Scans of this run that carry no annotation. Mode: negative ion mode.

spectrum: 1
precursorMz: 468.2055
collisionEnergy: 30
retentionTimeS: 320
mass_to_charge: [388.2503]
relInt: [100]

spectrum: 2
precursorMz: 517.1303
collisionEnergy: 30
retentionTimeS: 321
mass_to_charge: [179.0378, 180.0379, 191.0555]
relInt: [50, 81, 100]

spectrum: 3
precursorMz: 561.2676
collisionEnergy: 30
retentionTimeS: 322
mass_to_charge: [131.0737, 161.0237, 293.1743, 325.2020, 561.2759]
relInt: [17, 100, 51, 37, 93]

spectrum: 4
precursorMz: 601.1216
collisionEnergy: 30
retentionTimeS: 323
mass_to_charge: [233.0676]
relInt: [100]

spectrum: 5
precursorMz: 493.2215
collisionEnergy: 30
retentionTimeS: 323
mass_to_charge: [167.0124, 185.0218, 207.1748, 249.1855, 275.1660, 281.2124, 293.1762, 325.2028]
relInt: [6, 5, 5, 37, 11, 15, 100, 39]

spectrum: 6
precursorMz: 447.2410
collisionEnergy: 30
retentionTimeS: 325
mass_to_charge: [161.0251]
relInt: [100]

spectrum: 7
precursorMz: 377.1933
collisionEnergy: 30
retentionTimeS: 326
mass_to_charge: [183.4714]
relInt: [100]

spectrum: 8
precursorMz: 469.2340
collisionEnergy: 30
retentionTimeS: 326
mass_to_charge: [469.2213]
relInt: [100]

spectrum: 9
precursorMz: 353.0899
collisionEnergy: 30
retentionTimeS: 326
mass_to_charge: [191.0561]
relInt: [100]

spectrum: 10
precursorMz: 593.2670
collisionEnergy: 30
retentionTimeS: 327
mass_to_charge: [225.0091, 593.2645]
relInt: [15, 100]

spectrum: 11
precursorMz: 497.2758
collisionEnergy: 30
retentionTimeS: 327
mass_to_charge: [455.2604]
relInt: [100]

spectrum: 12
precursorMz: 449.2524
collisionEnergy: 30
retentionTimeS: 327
mass_to_charge: [161.0238]
relInt: [100]

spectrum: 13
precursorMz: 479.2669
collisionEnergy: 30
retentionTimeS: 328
mass_to_charge: [135.0434, 161.0238, 285.2094, 447.2382]
relInt: [13, 100, 17, 11]

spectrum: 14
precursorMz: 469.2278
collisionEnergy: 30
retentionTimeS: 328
mass_to_charge: [161.0242]
relInt: [100]

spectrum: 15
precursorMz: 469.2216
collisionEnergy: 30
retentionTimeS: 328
mass_to_charge: [161.0258, 340.3900, 469.2256]
relInt: [79, 34, 100]

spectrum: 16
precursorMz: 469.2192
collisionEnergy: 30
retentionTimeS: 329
mass_to_charge: [135.0448, 469.2257]
relInt: [46, 100]

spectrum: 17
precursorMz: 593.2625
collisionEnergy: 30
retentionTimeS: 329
mass_to_charge: [593.2665]
relInt: [100]

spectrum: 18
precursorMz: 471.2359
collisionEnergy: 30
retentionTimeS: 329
mass_to_charge: [471.2433]
relInt: [100]

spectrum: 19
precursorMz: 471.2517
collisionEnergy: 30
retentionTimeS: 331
mass_to_charge: [471.2372]
relInt: [100]

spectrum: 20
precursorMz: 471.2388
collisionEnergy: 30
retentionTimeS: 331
mass_to_charge: [471.2405]
relInt: [100]

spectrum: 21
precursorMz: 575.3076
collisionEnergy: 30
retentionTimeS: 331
mass_to_charge: [178.1469]
relInt: [100]

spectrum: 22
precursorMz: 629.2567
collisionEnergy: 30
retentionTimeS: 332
mass_to_charge: [161.0238, 585.2696]
relInt: [84, 100]

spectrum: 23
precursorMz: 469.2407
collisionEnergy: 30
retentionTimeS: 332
mass_to_charge: [469.2231]
relInt: [100]

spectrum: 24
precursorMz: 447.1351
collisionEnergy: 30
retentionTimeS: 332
mass_to_charge: [133.0284, 134.0391, 135.0443, 161.0243, 279.2334, 285.2075, 447.1340]
relInt: [17, 12, 17, 100, 9, 31, 84]

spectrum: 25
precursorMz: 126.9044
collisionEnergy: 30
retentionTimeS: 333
mass_to_charge: [126.9050]
relInt: [100]

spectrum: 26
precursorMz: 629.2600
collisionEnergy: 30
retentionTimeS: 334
mass_to_charge: [149.5234, 585.2736]
relInt: [21, 100]

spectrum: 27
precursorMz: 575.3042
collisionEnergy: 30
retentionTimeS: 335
mass_to_charge: [529.2986]
relInt: [100]

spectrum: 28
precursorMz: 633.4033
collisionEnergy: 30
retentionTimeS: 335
mass_to_charge: [633.4030]
relInt: [100]

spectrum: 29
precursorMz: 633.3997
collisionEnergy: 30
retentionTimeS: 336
mass_to_charge: [633.4057]
relInt: [100]

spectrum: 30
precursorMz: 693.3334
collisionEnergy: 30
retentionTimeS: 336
mass_to_charge: [249.1887, 397.1346]
relInt: [89, 100]

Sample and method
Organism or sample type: Ipomoea batatas
Instrument: Shimadzu LCMS-9030
Preparation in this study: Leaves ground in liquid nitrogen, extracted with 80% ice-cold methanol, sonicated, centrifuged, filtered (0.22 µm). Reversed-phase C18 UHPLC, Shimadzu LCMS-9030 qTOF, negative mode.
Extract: 80% methanol
Material: leaves
Strain: Jane
Method: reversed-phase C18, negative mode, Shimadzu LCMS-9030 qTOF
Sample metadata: number: 2
Dataset: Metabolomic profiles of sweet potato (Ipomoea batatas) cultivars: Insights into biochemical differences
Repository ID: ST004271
